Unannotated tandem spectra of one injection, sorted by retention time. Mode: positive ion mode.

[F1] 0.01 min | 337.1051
84.961	134;
140.918	44;
158.929	266;
170.928	41;
176.939	228;
181.048	43;
186.923	152;
194.948	145;
198.995	216;
204.934	180;
214.917	301;
217.005	79;
222.944	133;
232.929	423;
233.968	148;
240.953	170;
250.940	684;
251.946	44;
258.963	1000;
259.961	89;
260.961	88;
268.951	87;
276.906	92;
276.973	249;
294.915	208;
308.910	62;
312.933	42;
337.106	460

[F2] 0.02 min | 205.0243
84.960	1000;
98.986	716;
102.970	247;
105.033	47;
116.997	351;
120.982	49;
135.007	184;
138.965	41;
138.990	44;
144.993	275;
156.973	108;
163.003	311;
174.985	201;
181.014	143;
184.967	72

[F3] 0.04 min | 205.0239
84.940	42;
84.961	1000;
91.054	46;
98.987	533;
102.970	202;
116.998	365;
120.981	44;
135.008	252;
138.963	72;
144.992	309;
153.018	92;
156.975	106;
163.002	253;
166.960	41;
174.985	274;
181.014	135;
184.966	81;
192.994	47;
197.011	43

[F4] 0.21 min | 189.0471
83.009	81;
84.962	42;
85.025	53;
100.076	47;
101.020	663;
102.021	58;
105.004	47;
111.015	164;
119.030	856;
120.030	65;
121.028	72;
129.014	225;
137.041	1000;
138.041	107;
139.039	116;
145.983	55;
147.025	411;
148.027	78;
154.990	48;
157.988	44;
161.052	73;
162.973	44;
163.991	76;
164.992	61;
165.035	198;
166.992	65;
171.149	45;
175.996	53

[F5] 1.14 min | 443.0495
126.966	55;
130.050	53;
132.047	62;
136.074	60;
144.981	253;
152.983	60;
156.980	52;
162.992	172;
181.002	55;
186.990	60;
199.022	62;
204.042	91;
211.058	56;
221.012	82;
227.024	55;
239.021	140;
257.032	284;
265.104	78;
275.044	1000;
276.050	89;
299.044	132;
309.021	101;
317.056	144;
327.043	157;
335.041	120;
345.052	215;
381.089	52;
441.138	103

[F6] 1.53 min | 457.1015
130.047	56;
165.051	64;
174.023	94;
186.999	42;
192.033	295;
205.011	113;
210.044	444;
211.044	44;
218.011	165;
228.055	440;
229.059	72;
233.005	71;
236.023	388;
237.026	50;
254.032	1000;
255.034	91;
272.044	311;
273.049	43;
275.044	102;
277.083	126;
287.098	110;
296.053	104;
327.100	130;
345.110	76;
353.075	49;
371.089	60;
397.071	128;
415.081	284

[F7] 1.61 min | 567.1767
245.089	44;
259.075	446;
260.074	86;
277.085	1000;
278.089	160;
287.099	64;
295.096	89;
303.069	194;
312.070	117;
321.076	64;
344.127	149;
479.197	83;
523.188	52;
567.175	131

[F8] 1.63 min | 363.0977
91.054	88;
97.991	234;
105.033	160;
116.001	159;
130.049	83;
134.012	116;
142.016	142;
152.022	63;
160.027	148;
188.037	112;
192.032	86;
203.033	82;
206.049	197;
210.044	216;
218.049	198;
221.043	73;
224.060	107;
234.019	72;
236.059	312;
259.074	615;
260.057	241;
277.085	1000;
278.085	166;
294.061	67;
295.098	105;
296.082	80;
303.067	122;
312.072	83

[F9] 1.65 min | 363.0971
91.054	84;
97.991	173;
105.032	97;
116.001	182;
124.007	81;
134.011	118;
142.018	150;
152.024	59;
160.029	152;
185.024	73;
188.039	158;
192.032	123;
203.034	55;
206.049	243;
207.031	56;
210.043	130;
218.049	216;
221.045	72;
224.059	161;
234.023	68;
236.058	290;
259.076	659;
260.059	153;
261.067	56;
277.086	1000;
278.071	212;
303.064	100;
312.071	76

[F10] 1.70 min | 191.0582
91.055	1000;
92.058	43;
121.992	49;
124.007	165;
132.032	43;
140.002	75;
142.017	409;
144.044	52;
158.014	83;
160.028	395;
162.056	135;
176.023	77;
178.038	81;
185.025	109

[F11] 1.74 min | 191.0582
91.055	1000;
116.002	58;
121.991	57;
124.007	244;
134.012	42;
140.002	79;
142.017	440;
147.045	87;
158.013	203;
160.029	504;
162.055	72;
167.017	53;
176.024	123;
178.040	94;
185.021	78

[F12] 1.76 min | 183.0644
65.043	53;
84.961	42;
91.055	1000;
92.058	67;
93.035	112;
103.007	41;
116.004	100;
124.006	257;
128.002	40;
132.033	49;
137.026	72;
139.029	54;
140.002	64;
141.029	41;
142.018	326;
158.012	54;
160.028	412;
178.036	84;
181.053	66

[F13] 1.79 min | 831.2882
259.075	180;
277.086	386;
278.090	51;
287.100	43;
309.083	53;
312.072	44;
344.128	220;
345.124	40;
395.128	53;
435.122	176;
462.171	58;
479.197	185;
480.201	63;
523.187	178;
524.192	68;
567.177	1000;
568.180	278;
569.183	52

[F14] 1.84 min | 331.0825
91.055	187;
97.992	42;
105.034	198;
111.046	40;
124.007	82;
137.025	87;
142.018	72;
149.059	1000;
150.062	67;
160.026	80;
165.053	108;
185.021	86;
203.032	84;
206.047	78;
210.045	45;
219.097	40;
221.044	166;
236.059	71;
259.077	76;
268.076	50;
275.109	47;
277.084	140;
278.071	41

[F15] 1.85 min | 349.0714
91.055	123;
97.992	464;
116.001	337;
123.053	88;
134.012	249;
152.025	122;
163.009	135;
181.019	155;
188.038	187;
199.028	270;
200.039	112;
206.049	333;
217.039	182;
218.049	282;
224.060	177;
236.059	706;
242.071	85;
259.075	591;
260.057	215;
261.110	123;
262.989	137;
270.072	171;
277.087	1000;
278.072	220;
279.114	97;
281.000	114;
287.100	897;
288.103	135

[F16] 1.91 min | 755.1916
259.075	496;
260.078	50;
277.085	1000;
278.087	140;
287.099	227;
295.097	88;
303.064	64;
309.083	51;
312.070	59;
321.076	212;
322.075	54;
339.085	276;
340.088	50;
344.128	298;
345.125	62;
395.131	70;
461.189	47;
479.195	272;
480.200	65;
491.080	258;
492.083	87;
509.089	270;
510.091	69;
523.189	212;
524.189	51;
567.177	897;
568.179	285;
569.181	76

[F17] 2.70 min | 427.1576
150.077	1000;
151.079	105;
162.991	55;
177.050	46;
187.001	79;
195.139	48;
205.012	140;
214.997	42;
223.023	62;
233.005	76;
248.128	69;
249.110	84;
251.006	44;
251.125	251;
252.128	43;
253.141	67;
278.069	53;
295.117	93

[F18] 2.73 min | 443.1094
98.986	142;
116.995	83;
126.973	96;
127.038	84;
130.066	87;
141.020	124;
144.981	213;
159.000	83;
162.990	177;
177.018	189;
181.005	91;
187.003	589;
195.008	161;
205.013	1000;
213.019	112;
214.003	98;
214.995	302;
223.023	327;
233.007	532;
247.053	148;
251.020	274;
261.066	88;
265.105	325;
267.119	315;
268.121	92;
269.134	101;
275.018	123;
285.101	84

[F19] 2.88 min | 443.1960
145.018	49;
153.023	43;
163.027	46;
171.032	85;
189.043	138;
207.054	145;
225.111	123;
239.089	135;
241.075	226;
259.086	1000;
260.088	108;
277.095	417;
278.099	43;
443.194	106

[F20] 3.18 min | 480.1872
137.059	94;
189.054	44;
197.080	132;
203.070	1000;
204.073	145;
267.122	57;
304.155	691;
305.159	113;
379.125	57;
480.189	62

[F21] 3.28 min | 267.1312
84.082	68;
84.961	46;
131.050	43;
134.097	1000;
135.100	78;
144.993	73;
161.108	234;
162.091	206;
163.003	55;
197.128	94

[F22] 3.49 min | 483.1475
276.121	40;
293.147	1000;
294.150	137;
305.100	162;
307.116	464;
308.119	73

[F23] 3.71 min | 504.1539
130.050	110;
151.075	1000;
152.079	131;
162.022	131;
167.015	42;
197.063	153;
223.077	55;
229.122	40;
230.048	58;
247.133	222;
248.138	58;
265.144	104;
272.059	150;
286.110	67;
287.118	41;
328.122	59

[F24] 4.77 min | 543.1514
263.093	211;
264.100	41;
281.106	708;
282.108	111;
299.116	1000;
300.119	151;
301.125	40;
317.130	46;
323.126	93;
325.096	122;
325.174	47;
341.136	127;
343.106	574;
343.179	76;
344.108	100;
361.121	52;
367.116	166;
385.127	227;
386.127	54;
414.300	75;
441.107	57

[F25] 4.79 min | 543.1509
201.165	49;
263.094	158;
281.106	530;
282.111	49;
299.117	1000;
300.121	174;
301.179	79;
323.134	60;
325.094	60;
325.174	93;
341.137	142;
343.107	395;
343.180	191;
344.182	75;
361.189	82;
365.268	61;
367.110	195;
385.125	205;
414.297	47;
423.101	40;
441.108	54

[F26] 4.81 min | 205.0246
84.960	1000;
98.987	447;
102.971	132;
116.997	236;
120.981	49;
135.008	221;
144.993	231;
153.021	82;
163.003	199

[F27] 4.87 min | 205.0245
84.960	1000;
98.986	399;
102.971	253;
116.997	308;
120.980	55;
135.009	264;
144.991	264;
153.020	61;
156.975	43;
163.001	250;
174.986	72;
181.013	51

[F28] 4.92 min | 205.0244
84.960	1000;
98.986	508;
102.970	206;
105.046	41;
116.998	307;
120.979	57;
135.008	214;
144.992	264;
153.017	101;
163.002	130;
181.012	66

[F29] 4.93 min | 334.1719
84.961	81;
105.034	222;
149.059	1000;
150.062	116;
158.927	137;
176.939	73;
186.922	112;
194.949	78;
204.933	69;
214.918	196;
222.941	100;
228.141	41;
232.929	270;
237.151	41;
246.152	60;
250.939	370;
258.962	106

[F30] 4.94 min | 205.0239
84.960	1000;
98.987	421;
102.970	131;
116.997	239;
120.979	50;
135.008	199;
144.992	251;
153.018	136;
163.004	230;
174.984	68;
181.013	53

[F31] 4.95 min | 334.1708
105.034	256;
149.060	1000;
150.063	106;
153.131	44;
158.928	131;
176.938	74;
186.921	98;
194.950	107;
204.932	75;
214.917	228;
222.943	85;
232.928	198;
250.939	328;
258.961	104

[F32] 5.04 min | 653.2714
187.003	139;
205.013	270;
214.997	129;
223.025	64;
233.007	436;
247.021	45;
251.020	266;
275.019	295;
293.030	274;
337.106	217;
338.109	43;
417.207	43;
435.217	237;
436.220	59;
453.228	1000;
454.229	241;
455.234	53;
477.240	170;
478.240	59;
491.196	116;
495.249	199;
496.252	48;
551.216	50;
569.228	42;
593.242	63

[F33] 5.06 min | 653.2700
187.001	110;
205.013	242;
214.997	140;
223.022	73;
233.008	423;
247.022	53;
251.019	185;
275.018	311;
293.029	314;
337.105	237;
417.208	48;
435.216	300;
436.219	58;
453.227	1000;
454.229	252;
455.233	46;
477.239	194;
478.239	48;
491.195	117;
495.251	276;
496.255	70;
551.216	48;
569.227	43;
593.244	93

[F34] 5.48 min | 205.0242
84.960	1000;
98.987	443;
102.951	41;
102.972	138;
116.996	393;
120.982	62;
135.006	175;
144.993	348;
153.018	65;
163.002	204;
181.014	140

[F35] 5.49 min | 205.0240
84.960	1000;
98.987	442;
102.971	145;
116.997	237;
120.981	57;
135.007	231;
144.991	166;
153.018	87;
163.001	163;
181.015	91

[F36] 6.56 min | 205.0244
84.960	1000;
98.987	501;
102.970	149;
116.998	345;
120.982	85;
135.008	210;
144.993	206;
163.003	189;
181.013	53

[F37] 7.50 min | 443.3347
250.942	57;
389.173	55;
443.335	1000

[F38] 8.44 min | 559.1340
90.977	39;
240.918	57;
308.905	43;
559.132	1000

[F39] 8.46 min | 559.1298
240.918	95;
288.927	74;
308.908	72;
382.829	65;
559.134	1000

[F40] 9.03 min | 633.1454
158.964	141;
226.950	311;
337.104	1000;
338.108	233;
390.858	65;
430.849	47;
520.770	49;
633.151	864

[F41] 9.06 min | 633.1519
90.976	44;
158.964	87;
226.951	226;
337.104	1000;
338.108	182;
633.150	668

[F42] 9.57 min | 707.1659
129.987	59;
226.950	70;
365.136	54;
480.826	51;
548.804	44;
644.011	67;
707.167	1000

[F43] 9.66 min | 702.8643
90.977	68;
158.965	267;
226.951	1000;
227.955	71;
294.939	71;
337.107	73;
338.110	52;
362.930	143;
410.826	55;
587.547	50

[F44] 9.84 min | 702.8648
90.977	44;
158.964	229;
226.951	1000;
227.956	57;
337.104	74;
362.925	137;
430.912	83;
644.015	63

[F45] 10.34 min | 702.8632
90.977	69;
158.965	195;
226.951	1000;
265.963	43;
294.938	59;
362.930	123;
430.915	58

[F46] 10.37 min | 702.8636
90.976	75;
158.964	277;
226.951	1000;
227.954	51;
362.928	155;
430.918	50

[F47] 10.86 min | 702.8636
90.975	74;
158.964	253;
226.951	1000;
227.955	43;
294.940	60;
362.925	141;
430.914	48

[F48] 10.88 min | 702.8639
90.977	79;
158.964	283;
226.952	1000;
227.956	59;
294.938	55;
362.925	162;
430.912	103

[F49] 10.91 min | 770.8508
90.977	57;
158.963	171;
226.951	1000;
227.955	41;
265.962	60;
294.938	71;
362.926	220;
430.913	124

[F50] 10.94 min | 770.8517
158.963	137;
226.952	1000;
227.955	41;
294.938	62;
362.927	193;
430.912	140

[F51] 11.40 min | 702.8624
90.977	84;
158.965	233;
226.951	1000;
227.955	55;
294.938	41;
362.926	149;
430.916	44

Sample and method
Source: Homo sapiens
Instrument: impact
This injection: material: Urine; clinical group: non-type 1 diabetes; method: C18 RP-UHPLC, positive mode, Bruker Maxis Impact
Project: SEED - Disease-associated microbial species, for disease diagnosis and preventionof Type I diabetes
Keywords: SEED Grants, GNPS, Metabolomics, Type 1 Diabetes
